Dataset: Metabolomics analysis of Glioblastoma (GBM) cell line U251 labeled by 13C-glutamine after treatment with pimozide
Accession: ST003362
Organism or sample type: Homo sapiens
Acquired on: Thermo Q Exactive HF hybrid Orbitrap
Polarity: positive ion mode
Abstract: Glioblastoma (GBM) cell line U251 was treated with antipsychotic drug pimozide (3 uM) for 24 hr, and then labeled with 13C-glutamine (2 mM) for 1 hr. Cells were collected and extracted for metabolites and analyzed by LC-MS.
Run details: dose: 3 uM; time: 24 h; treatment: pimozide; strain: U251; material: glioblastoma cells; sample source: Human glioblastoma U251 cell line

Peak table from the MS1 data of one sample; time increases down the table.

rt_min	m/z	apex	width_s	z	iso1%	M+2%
10.66	221.050	2.6e5	35	-	-	-
10.67	119.019	4.1e5	36	-	-	-
10.67	166.052	2.9e5	27	-	-	-
10.67	161.029	1.2e6	36	1	13	-
10.69	186.042	4.9e5	30	1	5	-
10.69	270.154	1.6e5	8	-	-	-
10.69	395.274	3.1e5	9	-	-	-
10.69	167.048	3.0e5	27	-	-	-
10.69	423.269	2.3e5	12	-	-	-
10.70	407.274	2.4e5	9	-	-	-
10.70	163.027	1.8e5	30	-	-	-
10.70	82.537	2.6e5	5	-	-	-
10.71	73.084	1.0e6	10	-	-	-
10.71	451.300	2.0e5	8	-	-	-
10.71	411.269	2.0e5	10	-	-	-
10.71	90.104	1.7e5	9	-	-	-
10.77	157.170	3.0e5	8	-	-	-
10.78	136.112	3.2e5	35	-	-	-
10.78	82.537	2.6e5	19	-	-	-
10.79	261.144	4.4e5	3	1	14	-
10.79	227.079	2.6e5	3	-	-	-
10.80	146.060	3.0e5	4	-	-	-
10.80	118.065	1.8e5	4	-	-	-
10.80	159.091	3.4e5	4	-	-	-
10.81	377.227	1.8e5	66	-	-	-
10.81	297.201	1.8e5	6	-	-	-
10.83	257.178	8.0e5	6	1	14	-
10.85	277.104	4.8e5	6	1	13	-
10.85	135.101	2.5e5	4	-	-	-
10.85	270.191	1.8e5	5	-	-	-
10.91	218.128	2.1e5	3	-	-	-
10.92	270.154	3.3e5	7	-	-	-
10.92	275.110	2.3e5	7	-	-	-
10.92	253.128	2.0e5	7	-	-	-
10.93	102.091	1.1e6	4	1	6	-
10.94	148.112	7.5e5	16	-	-	-
11.06	207.112	8.5e5	7	-	-	-
11.06	261.144	5.1e5	4	1	12	-
11.16	214.050	3.0e5	3	-	-	-
11.16	144.065	3.6e5	3	-	-	-
11.16	192.069	8.4e5	4	1	9	-
11.17	233.102	4.6e5	3	1	11	-
11.17	250.128	2.0e5	2	-	-	-
11.17	255.084	3.5e5	3	-	-	-
11.17	287.089	5.6e5	43	-	-	-
11.18	345.129	3.6e5	45	-	-	-
11.18	435.161	1.8e5	14	-	-	-
11.19	401.178	1.6e5	12	-	-	-
11.19	60.056	4.9e5	92	-	-	-
11.19	60.064	4.5e5	237	-	-	-
11.20	311.146	2.9e5	36	-	-	-
11.20	152.047	1.8e5	2	-	-	-
11.20	477.230	1.8e5	2	-	-	-
11.20	172.144	9.1e5	4	-	-	-
11.20	295.114	1.7e5	15	-	-	-
11.21	96.080	9.4e5	4	-	-	-
11.21	64.865	1.8e5	3	-	-	-
11.21	115.088	9.1e5	4	-	-	-
11.21	108.588	1.8e5	1	-	-	-
11.21	114.437	2.0e5	2	-	-	-
11.21	79.054	2.0e5	3	-	-	-
11.22	523.998	2.7e5	49	-	-	-
11.22	327.141	2.7e5	30	-	-	-
11.22	419.189	2.4e5	1	-	-	-
11.22	164.091	2.4e5	11	-	-	-
11.22	415.193	2.3e5	1	-	-	-
11.22	104.070	2.0e5	1	-	-	-
11.22	369.187	2.3e5	13	-	-	-
11.22	113.746	2.1e5	2	-	-	-
11.22	221.050	1.7e5	1	-	-	-
11.24	246.126	3.9e5	3	-	-	-
11.24	125.025	1.8e5	5	-	-	-
11.32	258.662	5.5e5	5	2	34	-
11.32	182.154	2.2e5	12	-	-	-
11.38	240.144	5.5e5	9	-	-	-
11.39	223.117	4.1e5	10	-	-	-
11.39	142.159	2.5e5	18	-	-	-
11.43	244.154	8.0e5	4	-	-	-
11.44	381.188	1.6e5	2	-	-	-
11.45	213.073	6.5e5	3	1	8	-
11.45	173.080	3.4e5	4	-	-	-
11.48	305.156	6.2e5	3	1	14	-
11.48	116.070	6.0e5	4	-	-	-
11.48	302.208	1.9e5	3	-	-	-
11.49	178.107	7.1e5	3	-	-	-
11.49	321.130	2.1e5	3	-	-	-
11.49	209.138	3.7e5	5	-	-	-
11.49	279.685	4.7e5	6	-	-	-
11.50	130.142	3.8e5	32	-	-	-
11.51	147.162	5.4e5	30	-	-	-
11.52	144.081	3.0e5	4	-	-	-
11.59	314.180	6.1e5	4	1	16	-
11.62	75.092	8.3e5	8	-	-	-
11.72	196.094	2.0e5	4	-	-	-
11.72	174.112	1.8e5	6	-	-	-
11.91	146.582	7.1e5	4	-	-	-
11.91	294.154	4.4e5	4	-	-	-
11.91	292.157	1.3e6	3	-	-	-
11.92	147.580	2.5e5	2	-	-	-
11.92	293.160	2.5e5	3	-	-	-
